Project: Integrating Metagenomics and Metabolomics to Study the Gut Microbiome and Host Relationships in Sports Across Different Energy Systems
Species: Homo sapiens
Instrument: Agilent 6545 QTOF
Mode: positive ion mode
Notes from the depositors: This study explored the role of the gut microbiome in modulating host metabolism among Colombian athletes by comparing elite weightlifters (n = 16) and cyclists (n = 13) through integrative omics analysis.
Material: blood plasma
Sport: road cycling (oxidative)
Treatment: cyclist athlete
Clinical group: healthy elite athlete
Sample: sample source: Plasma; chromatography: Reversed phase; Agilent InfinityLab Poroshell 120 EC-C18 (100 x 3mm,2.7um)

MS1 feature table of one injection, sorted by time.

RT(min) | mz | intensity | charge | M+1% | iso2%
14.29 | 517.389 | 1.2e3 | - | - | -
14.29 | 824.653 | 1.1e3 | - | - | -
14.30 | 509.382 | 6.1e3 | - | - | -
14.30 | 620.495 | 4.1e3 | - | - | -
14.30 | 403.358 | 3.4e3 | - | - | -
14.30 | 848.594 | 2.4e3 | - | - | -
14.30 | 728.589 | 2.4e3 | - | - | -
14.30 | 313.274 | 2.2e3 | - | - | -
14.30 | 611.365 | 1.9e3 | - | - | -
14.30 | 443.278 | 1.3e3 | - | - | -
14.32 | 526.432 | 5.5e3 | 1 | 39 | -
14.32 | 515.372 | 4.2e3 | - | - | -
14.32 | 57.935 | 4.2e3 | - | - | -
14.32 | 387.313 | 4.2e3 | - | - | -
14.32 | 568.429 | 3.6e3 | - | - | -
14.32 | 326.306 | 3.5e3 | - | - | -
14.32 | 475.378 | 3.0e3 | - | - | -
14.32 | 431.352 | 2.4e3 | - | - | -
14.32 | 747.572 | 2.1e3 | - | - | -
14.32 | 580.502 | 1.6e3 | - | - | -
14.32 | 880.520 | 1.6e3 | - | - | -
14.32 | 865.522 | 1.5e3 | - | - | -
14.34 | 89.060 | 3.1e3 | - | - | -
14.34 | 862.506 | 2.1e3 | - | - | -
14.34 | 922.464 | 2.0e3 | - | - | -
14.34 | 887.509 | 1.6e3 | - | - | -
14.34 | 486.343 | 1.5e3 | - | - | -
14.34 | 890.516 | 1.5e3 | - | - | -
14.34 | 800.671 | 1.3e3 | - | - | -
14.35 | 904.478 | 6.9e3 | - | - | -
14.35 | 450.320 | 3.3e3 | - | - | -
14.35 | 428.337 | 2.4e3 | - | - | -
14.35 | 555.367 | 1.6e3 | - | - | -
14.35 | 147.117 | 1.3e3 | - | - | -
14.37 | 562.425 | 5.4e3 | - | - | -
14.37 | 482.406 | 5.4e3 | 1 | 35 | -
14.37 | 438.379 | 3.6e3 | - | - | -
14.37 | 579.499 | 2.9e3 | - | - | -
14.37 | 748.615 | 1.4e3 | - | - | -
14.37 | 578.487 | 1.3e3 | - | - | -
14.37 | 575.468 | 1.1e3 | - | - | -
14.39 | 85.942 | 4.2e3 | - | - | -
14.39 | 283.176 | 1.6e3 | - | - | -
14.39 | 822.596 | 1.4e3 | - | - | -
14.39 | 872.549 | 1.4e3 | - | - | -
14.39 | 740.557 | 1.3e3 | - | - | -
14.39 | 776.520 | 1.3e3 | - | - | -
14.39 | 848.644 | 1.1e3 | - | - | -
14.39 | 855.467 | 1.1e3 | - | - | -
14.40 | 279.232 | 5.8e3 | - | - | -
14.40 | 507.272 | 5.3e3 | - | - | -
14.40 | 326.162 | 4.9e3 | - | - | -
14.40 | 547.520 | 4.4e3 | 1 | 54 | -
14.40 | 285.136 | 3.8e3 | - | - | -
14.40 | 797.589 | 3.8e3 | - | - | -
14.40 | 781.610 | 3.4e3 | - | - | -
14.40 | 337.201 | 3.4e3 | - | - | -
14.40 | 835.660 | 2.3e3 | - | - | -
14.40 | 557.381 | 2.0e3 | - | - | -
14.40 | 465.358 | 1.9e3 | - | - | -
14.40 | 239.149 | 1.9e3 | - | - | -
14.40 | 569.432 | 1.8e3 | - | - | -
14.40 | 921.458 | 1.6e3 | - | - | -
14.40 | 774.629 | 1.5e3 | - | - | -
14.40 | 778.566 | 1.5e3 | - | - | -
14.40 | 588.516 | 1.4e3 | - | - | -
14.40 | 866.520 | 1.4e3 | - | - | -
14.40 | 887.568 | 1.3e3 | - | - | -
14.40 | 829.555 | 1.2e3 | - | - | -
14.40 | 793.554 | 1.2e3 | - | - | -
14.42 | 788.556 | 3.3e3 | 1 | 51 | -
14.42 | 449.363 | 2.9e3 | - | - | -
14.42 | 587.425 | 2.0e3 | - | - | -
14.42 | 612.506 | 1.7e3 | - | - | -
14.42 | 815.573 | 1.3e3 | - | - | -
14.42 | 802.540 | 1.2e3 | - | - | -
14.42 | 751.549 | 1.2e3 | - | - | -
14.44 | 467.373 | 4.2e3 | - | - | -
14.44 | 718.571 | 2.8e3 | - | - | -
14.44 | 195.123 | 2.7e3 | - | - | -
14.44 | 490.360 | 2.2e3 | - | - | -
14.44 | 450.365 | 1.8e3 | - | - | -
14.44 | 678.505 | 1.7e3 | - | - | -
14.44 | 880.527 | 1.3e3 | - | - | -
14.44 | 923.496 | 1.2e3 | - | - | -
14.44 | 105.034 | 1.1e3 | - | - | -
14.45 | 121.029 | 4.0e3 | - | - | -
14.45 | 587.513 | 2.7e3 | - | - | -
14.45 | 864.509 | 1.9e3 | - | - | -
14.45 | 151.097 | 1.7e3 | - | - | -
14.45 | 473.364 | 1.6e3 | - | - | -
14.45 | 774.643 | 1.5e3 | - | - | -
14.45 | 774.561 | 1.5e3 | - | - | -
14.45 | 799.631 | 1.4e3 | - | - | -
14.45 | 71.086 | 1.3e3 | - | - | -
14.45 | 765.526 | 1.1e3 | - | - | -
14.45 | 863.505 | 1.1e3 | - | - | -
14.45 | 834.720 | 1.1e3 | - | - | -
14.47 | 565.413 | 2.6e3 | - | - | -
14.47 | 531.367 | 2.3e3 | - | - | -
14.47 | 513.355 | 1.6e3 | - | - | -
14.47 | 779.603 | 1.5e3 | - | - | -
14.47 | 949.477 | 1.4e3 | - | - | -
14.47 | 948.476 | 1.3e3 | - | - | -
14.49 | 716.517 | 6.8e3 | 1 | 57 | -
14.49 | 395.222 | 3.0e3 | - | - | -
14.49 | 533.457 | 2.0e3 | - | - | -
14.49 | 890.519 | 1.8e3 | - | - | -
14.49 | 479.335 | 1.7e3 | - | - | -
14.49 | 97.101 | 1.4e3 | - | - | -
14.49 | 802.534 | 1.3e3 | - | - | -
14.49 | 562.490 | 1.3e3 | - | - | -
14.49 | 321.314 | 1.3e3 | - | - | -
14.50 | 338.377 | 2.0e3 | - | - | -
14.50 | 617.474 | 1.7e3 | - | - | -
14.50 | 791.621 | 1.4e3 | - | - | -
14.52 | 920.455 | 2.7e3 | - | - | -
14.52 | 135.117 | 2.1e3 | - | - | -
14.52 | 551.468 | 1.9e3 | - | - | -
14.52 | 400.417 | 1.6e3 | - | - | -
14.52 | 865.489 | 1.5e3 | - | - | -
14.52 | 878.469 | 1.2e3 | - | - | -
14.52 | 700.529 | 1.1e3 | - | - | -
14.54 | 447.347 | 3.1e3 | 1 | 47 | -
14.54 | 684.564 | 2.7e3 | - | - | -
14.54 | 533.382 | 2.5e3 | - | - | -
14.54 | 59.931 | 2.1e3 | - | - | -
14.54 | 413.304 | 2.1e3 | - | - | -
14.54 | 256.300 | 1.5e3 | - | - | -
14.54 | 107.086 | 1.4e3 | - | - | -
14.54 | 892.519 | 1.4e3 | - | - | -
14.55 | 132.101 | 1.6e3 | - | - | -
14.55 | 813.552 | 1.4e3 | - | - | -
14.55 | 801.542 | 1.2e3 | - | - | -
14.57 | 672.490 | 6.2e3 | 1 | 51 | -
14.57 | 930.493 | 3.6e3 | - | - | -
14.57 | 552.404 | 2.8e3 | - | - | -
14.57 | 298.368 | 1.7e3 | - | - | -
14.57 | 121.073 | 1.7e3 | - | - | -
14.57 | 774.631 | 1.5e3 | - | - | -
14.57 | 774.653 | 1.5e3 | - | - | -
14.57 | 928.478 | 1.3e3 | - | - | -
14.59 | 543.399 | 2.2e3 | - | - | -
14.59 | 98.972 | 2.0e3 | - | - | -
14.59 | 147.080 | 1.8e3 | - | - | -
14.59 | 751.564 | 1.8e3 | - | - | -
14.59 | 923.486 | 1.3e3 | - | - | -
14.59 | 923.462 | 1.3e3 | - | - | -
14.59 | 897.455 | 1.2e3 | - | - | -
14.60 | 890.502 | 1.6e3 | - | - | -
14.60 | 753.562 | 1.3e3 | - | - | -
14.60 | 731.544 | 1.2e3 | - | - | -
14.62 | 797.452 | 3.7e3 | - | - | -
14.62 | 390.314 | 3.0e3 | - | - | -
14.62 | 412.296 | 2.5e3 | - | - | -
14.62 | 907.495 | 2.0e3 | - | - | -
14.62 | 885.501 | 1.9e3 | - | - | -
14.62 | 924.488 | 1.7e3 | - | - | -
14.62 | 376.319 | 1.6e3 | - | - | -
14.62 | 878.489 | 1.2e3 | - | - | -
14.62 | 899.484 | 1.2e3 | - | - | -
14.62 | 410.347 | 1.1e3 | - | - | -
14.63 | 910.512 | 2.6e3 | - | - | -
14.63 | 896.453 | 1.9e3 | - | - | -
14.63 | 236.238 | 1.9e3 | - | - | -
14.63 | 788.350 | 1.7e3 | - | - | -
14.63 | 866.532 | 1.5e3 | - | - | -
14.65 | 537.416 | 3.2e3 | - | - | -
14.65 | 521.385 | 2.7e3 | - | - | -
14.65 | 493.389 | 2.7e3 | - | - | -
14.65 | 858.495 | 1.7e3 | - | - | -
14.65 | 501.394 | 1.4e3 | - | - | -
14.67 | 161.096 | 4.6e3 | - | - | -
14.67 | 429.374 | 4.5e3 | - | - | -
14.67 | 515.370 | 2.5e3 | - | - | -
14.67 | 861.502 | 2.0e3 | - | - | -
14.67 | 536.166 | 1.7e3 | - | - | -
14.67 | 475.378 | 1.7e3 | - | - | -
14.67 | 520.436 | 1.3e3 | - | - | -
14.67 | 512.417 | 1.2e3 | - | - | -
14.67 | 883.523 | 1.2e3 | - | - | -
14.68 | 531.367 | 2.8e3 | - | - | -
14.68 | 886.507 | 2.3e3 | - | - | -
14.70 | 706.539 | 4.1e3 | 1 | 59 | -
14.70 | 499.374 | 2.1e3 | - | - | -
14.70 | 489.355 | 1.9e3 | - | - | -
14.70 | 353.324 | 1.1e3 | - | - | -
14.72 | 491.373 | 3.3e3 | - | - | -
14.72 | 713.501 | 2.9e3 | 1 | 39 | -
14.72 | 852.553 | 1.9e3 | - | - | -
14.72 | 513.358 | 1.8e3 | - | - | -
14.72 | 467.373 | 1.7e3 | - | - | -
14.73 | 766.532 | 5.0e3 | - | - | -
14.73 | 798.600 | 4.6e3 | - | - | -
14.73 | 798.632 | 4.5e3 | - | - | -
14.73 | 805.612 | 4.2e3 | - | - | -
14.73 | 746.568 | 3.8e3 | - | - | -
14.73 | 773.622 | 3.1e3 | - | - | -
14.73 | 755.579 | 2.1e3 | - | - | -
14.73 | 779.601 | 2.0e3 | - | - | -
